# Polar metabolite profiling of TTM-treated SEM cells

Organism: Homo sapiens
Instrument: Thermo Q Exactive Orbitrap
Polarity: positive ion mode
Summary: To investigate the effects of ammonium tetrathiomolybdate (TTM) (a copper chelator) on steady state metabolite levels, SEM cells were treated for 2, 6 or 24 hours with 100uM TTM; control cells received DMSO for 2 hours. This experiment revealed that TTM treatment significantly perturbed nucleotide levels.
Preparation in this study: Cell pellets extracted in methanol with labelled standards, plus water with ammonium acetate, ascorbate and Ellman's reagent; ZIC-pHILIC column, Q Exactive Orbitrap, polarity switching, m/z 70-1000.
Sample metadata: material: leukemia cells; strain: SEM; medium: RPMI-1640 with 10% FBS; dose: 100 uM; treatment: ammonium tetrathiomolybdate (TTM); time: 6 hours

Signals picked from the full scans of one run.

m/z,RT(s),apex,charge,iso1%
413.111,475,3.7e5,-,-
160.181,475,2.1e5,-,-
536.167,475,1.4e5,-,-
241.023,476,2.1e5,-,-
154.044,477,6.9e5,-,-
810.135,477,4.9e5,-,-
377.100,477,4.0e5,-,-
174.063,477,3.2e5,-,-
232.130,477,2.9e5,-,-
203.050,477,2.7e5,-,-
366.140,477,2.5e5,-,-
369.072,477,2.2e5,-,-
270.109,477,1.7e5,-,-
200.104,478,7.3e5,-,-
186.054,478,7.2e5,-,-
203.054,478,6.3e5,-,-
167.053,478,4.3e5,-,-
331.045,478,4.0e5,-,-
203.083,478,3.9e5,-,-
146.981,478,3.8e5,-,-
164.144,478,3.2e5,-,-
74.024,478,3.2e5,-,-
351.141,478,2.5e5,-,-
250.072,478,2.2e5,-,-
168.043,479,4.9e5,-,-
346.094,479,3.6e5,-,-
290.135,479,3.2e5,-,-
230.140,479,2.8e5,-,-
348.141,479,2.1e5,-,-
343.114,480,6.9e5,-,-
221.066,480,4.6e5,-,-
376.136,480,3.5e5,-,-
171.064,480,3.5e5,-,-
178.123,480,2.3e5,-,-
357.130,480,2.2e5,-,-
289.104,481,8.1e5,-,-
127.051,481,7.9e5,-,-
306.130,481,7.3e5,-,-
175.072,481,6.2e5,-,-
180.087,481,5.9e5,-,-
319.114,481,5.5e5,-,-
348.130,481,4.6e5,-,-
140.054,481,4.2e5,-,-
269.077,481,3.9e5,-,-
272.088,481,3.5e5,-,-
326.109,481,3.3e5,-,-
475.157,481,2.9e5,-,-
300.109,481,2.7e5,-,-
296.077,481,2.6e5,-,-
296.132,481,2.6e5,-,-
269.040,483,7.2e5,-,-
166.072,483,7.0e5,-,-
283.093,483,4.5e5,-,-
270.061,483,3.8e5,-,-
363.050,483,3.6e5,-,-
356.099,483,3.5e5,-,-
258.061,483,3.3e5,-,-
116.075,483,3.3e5,-,-
245.077,484,9.3e5,-,-
305.112,484,6.5e5,-,-
218.066,484,5.6e5,-,-
185.045,484,4.3e5,-,-
207.098,484,3.9e5,-,-
330.119,484,3.7e5,-,-
403.136,484,3.5e5,-,-
98.984,484,3.3e5,-,-
361.125,484,3.1e5,-,-
116.074,484,3.1e5,-,-
145.100,485,8.4e5,-,-
173.021,485,6.5e5,-,-
165.055,485,5.8e5,-,-
174.060,485,5.7e5,-,-
300.072,485,5.4e5,-,-
374.109,485,5.2e5,-,-
193.082,485,4.8e5,-,-
404.120,485,4.5e5,-,-
226.093,485,4.5e5,-,-
302.099,485,4.3e5,-,-
190.035,485,3.5e5,-,-
386.109,485,3.4e5,-,-
169.050,485,3.1e5,-,-
127.039,485,3.1e5,-,-
158.045,485,3.1e5,-,-
430.136,485,2.7e5,-,-
151.051,485,2.5e5,-,-
200.076,485,2.4e5,-,-
322.104,485,2.2e5,-,-
284.088,485,2.2e5,-,-
140.071,485,2.0e5,-,-
84.045,486,9.7e5,-,-
308.098,486,9.5e5,-,-
194.118,486,9.3e5,-,-
275.088,486,8.8e5,-,-
362.109,486,7.8e5,-,-
110.024,486,7.0e5,-,-
174.085,486,6.8e5,-,-
344.099,486,6.6e5,-,-
307.114,486,6.2e5,-,-
202.181,486,6.1e5,-,-
268.083,486,6.0e5,-,-
